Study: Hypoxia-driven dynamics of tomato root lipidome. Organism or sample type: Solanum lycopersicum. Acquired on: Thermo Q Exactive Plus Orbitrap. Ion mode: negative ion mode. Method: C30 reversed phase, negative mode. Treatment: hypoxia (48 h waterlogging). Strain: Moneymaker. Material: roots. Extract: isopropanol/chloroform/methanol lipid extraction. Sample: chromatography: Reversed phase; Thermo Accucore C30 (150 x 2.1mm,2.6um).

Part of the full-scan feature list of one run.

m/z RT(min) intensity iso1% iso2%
112.980 11.04 1.7e5 - -
159.893 11.04 9.6e4 - -
772.513 11.07 3.0e5 40 10
717.471 11.07 1.5e5 45 -
564.403 11.07 1.4e5 - -
667.435 11.07 1.3e5 56 -
696.461 11.07 8.7e4 40 -
957.578 11.07 7.1e4 70 -
116.924 11.07 6.9e4 - -
193.027 11.07 5.9e4 - -
684.459 11.09 3.4e5 41 11
226.978 11.09 2.8e5 - -
744.527 11.09 1.8e5 51 -
456.218 11.09 1.2e5 39 -
115.915 11.09 8.6e4 - -
117.918 11.12 4.6e5 - -
526.447 11.12 1.1e5 56 -
411.221 11.12 1.0e5 - -
158.968 11.12 9.9e4 - -
159.982 11.12 5.7e4 - -
815.498 11.15 4.8e5 47 16
920.595 11.15 4.0e5 53 18
794.497 11.15 7.5e4 - -
112.990 11.15 7.0e4 - -
784.513 11.17 5.1e5 47 -
551.199 11.17 1.0e5 - -
112.998 11.17 7.9e4 - -
623.452 11.17 6.5e4 - -
741.471 11.17 5.9e4 35 -
725.521 11.17 5.1e4 - -
776.553 11.20 2.7e5 46 18
819.503 11.20 2.4e5 42 -
810.529 11.20 5.8e4 - -
146.922 11.23 2.8e5 - -
973.475 11.25 9.6e4 64 -
841.513 11.28 2.9e5 48 16
764.527 11.30 8.9e4 - -
787.532 11.32 4.7e5 31 6
887.514 11.32 2.1e5 - -
764.522 11.38 7.3e4 77 -
972.476 11.38 5.7e4 - -
710.477 11.40 3.3e5 52 13
877.216 11.43 3.2e5 82 65
888.517 11.43 1.2e5 - -
239.059 11.43 7.5e4 - -
933.504 11.45 3.0e5 47 27
575.435 11.47 1.8e5 29 -
739.456 11.52 1.9e5 38 13
112.945 11.52 1.5e5 - -
684.461 11.52 1.1e5 41 -
158.967 11.52 8.2e4 - -
115.878 11.52 7.5e4 - -
789.515 11.52 6.0e4 - -
258.901 11.58 4.5e5 - -
200.858 11.58 2.5e5 - -
643.178 11.58 2.0e5 44 21
303.898 11.58 1.1e5 - -
199.850 11.58 1.1e5 - -
341.857 11.58 1.0e5 - -
655.434 11.58 8.9e4 - -
160.934 11.58 7.9e4 - -
340.860 11.58 5.2e4 - -
798.529 11.61 3.3e5 48 14
696.461 11.61 3.1e5 34 -
782.498 11.61 2.1e5 44 15
226.978 11.61 1.6e5 - -
342.855 11.61 1.3e5 - -
112.946 11.61 1.3e5 - -
597.189 11.61 1.2e5 42 -
259.901 11.61 1.0e5 - -
158.968 11.61 8.7e4 - -
158.969 11.61 6.7e4 - -
201.858 11.61 6.5e4 - -
115.879 11.61 6.3e4 - -
334.855 11.61 5.6e4 - -
336.856 11.61 5.5e4 - -
407.169 11.61 5.5e4 - -
551.199 11.61 5.4e4 - -
159.041 11.61 5.4e4 - -
819.500 11.63 2.9e5 48 17
812.545 11.63 2.4e5 - -
113.023 11.63 2.3e5 - -
112.980 11.63 1.6e5 - -
765.516 11.63 1.4e5 53 -
600.467 11.63 5.6e4 48 -
714.508 11.66 2.5e5 46 12
740.525 11.66 1.5e5 47 -
573.419 11.66 5.8e4 - -
561.419 11.71 2.0e5 41 -
885.422 11.71 1.3e5 - -
813.548 11.71 1.1e5 - -
602.480 11.71 5.7e4 46 -
146.922 11.74 3.4e5 - -
791.531 11.74 1.5e5 49 -
588.467 11.74 1.1e5 30 -
886.423 11.79 7.3e4 36 -
112.998 11.79 7.0e4 - -
818.556 11.79 5.5e4 52 -
383.259 11.82 2.7e5 - -
836.417 11.82 8.9e4 53 29
737.564 11.84 5.4e4 - -
884.422 11.85 7.2e4 - -
774.529 11.89 4.7e5 - -
731.487 11.89 1.7e5 40 -
112.988 11.89 1.1e5 - -
127.039 11.89 8.6e4 - -
479.374 11.89 7.9e4 35 -
766.503 11.92 4.1e5 52 18
769.503 11.92 4.1e5 39 14
829.513 11.92 1.2e5 41 -
384.263 11.92 9.2e4 - -
353.212 11.92 7.3e4 - -
740.487 11.95 1.3e5 49 -
159.039 11.95 1.1e5 - -
483.196 11.95 6.9e4 - -
112.998 11.95 6.1e4 - -
843.412 11.95 5.9e4 63 -
134.926 11.95 5.4e4 - -
875.527 11.97 1.9e5 - -
776.536 11.97 1.6e5 - -
136.890 11.97 1.2e5 - -
146.921 12.00 2.3e5 - -
870.526 12.00 1.7e5 - -
115.915 12.00 9.2e4 - -
860.470 12.00 8.5e4 - -
115.916 12.00 6.7e4 - -
838.561 12.03 4.5e5 53 18
828.536 12.03 1.4e5 - -
780.517 12.03 1.3e5 52 -
754.502 12.03 5.4e4 - -
674.477 12.05 7.4e4 51 -
158.980 12.08 8.5e4 - -
115.923 12.08 8.3e4 - -
791.532 12.08 6.9e4 44 -
775.533 12.11 4.0e5 - -
748.514 12.11 3.4e5 51 45
858.468 12.11 2.4e5 68 -
871.530 12.11 1.0e5 - -
116.034 12.11 9.8e4 - -
812.462 12.11 7.8e4 - -
757.859 12.11 5.2e4 - -
117.918 12.13 4.2e5 - -
340.236 12.13 3.1e5 - -
158.981 12.13 1.3e5 - -
815.461 12.13 1.1e5 73 -
112.998 12.13 9.8e4 - -
144.959 12.13 8.4e4 - -
115.941 12.13 6.1e4 - -
215.092 12.13 5.5e4 - -
642.477 12.13 5.4e4 - -
118.935 12.16 1.3e5 - -
158.969 12.16 1.3e5 - -
255.233 12.16 5.9e4 - -
135.894 12.16 5.4e4 - -
710.477 12.18 2.4e5 36 18
134.921 12.18 1.7e5 - -
160.917 12.18 1.6e5 - -
128.927 12.18 1.4e5 - -
437.206 12.18 1.1e5 - -
583.137 12.18 7.0e4 - -
146.938 12.18 6.9e4 - -
724.493 12.21 3.6e5 46 16
597.189 12.21 1.5e5 36 -
176.912 12.21 1.1e5 - -
158.909 12.21 9.8e4 - -
190.920 12.21 6.9e4 - -
100.925 12.24 3.5e5 10 -
774.529 12.24 2.7e5 - -
780.540 12.24 1.7e5 28 -
206.972 12.24 1.3e5 - -
216.853 12.24 1.2e5 - -
115.916 12.24 8.6e4 - -
551.198 12.24 7.6e4 45 -
343.853 12.24 6.3e4 - -
142.928 12.26 4.8e5 - -
113.023 12.26 2.4e5 - -
160.934 12.26 1.1e5 - -
115.959 12.26 9.2e4 - -
795.528 12.26 8.0e4 - -
407.169 12.26 8.0e4 - -
228.906 12.26 5.9e4 - -
116.968 12.26 5.4e4 - -
200.851 12.26 5.2e4 - -
114.933 12.29 4.2e5 - -
145.930 12.29 3.9e5 - -
342.855 12.29 2.0e5 - -
131.914 12.29 1.9e5 - -
770.498 12.29 1.9e5 40 -
112.945 12.29 1.7e5 - -
112.980 12.29 1.7e5 - -
643.179 12.29 1.6e5 - -
796.512 12.29 1.4e5 52 -
102.931 12.29 1.3e5 - -
101.923 12.29 1.1e5 - -
115.915 12.29 1.1e5 - -
101.940 12.29 1.0e5 - -
160.990 12.29 7.9e4 - -
334.855 12.29 7.5e4 - -
144.916 12.29 6.3e4 - -
198.864 12.29 6.2e4 - -
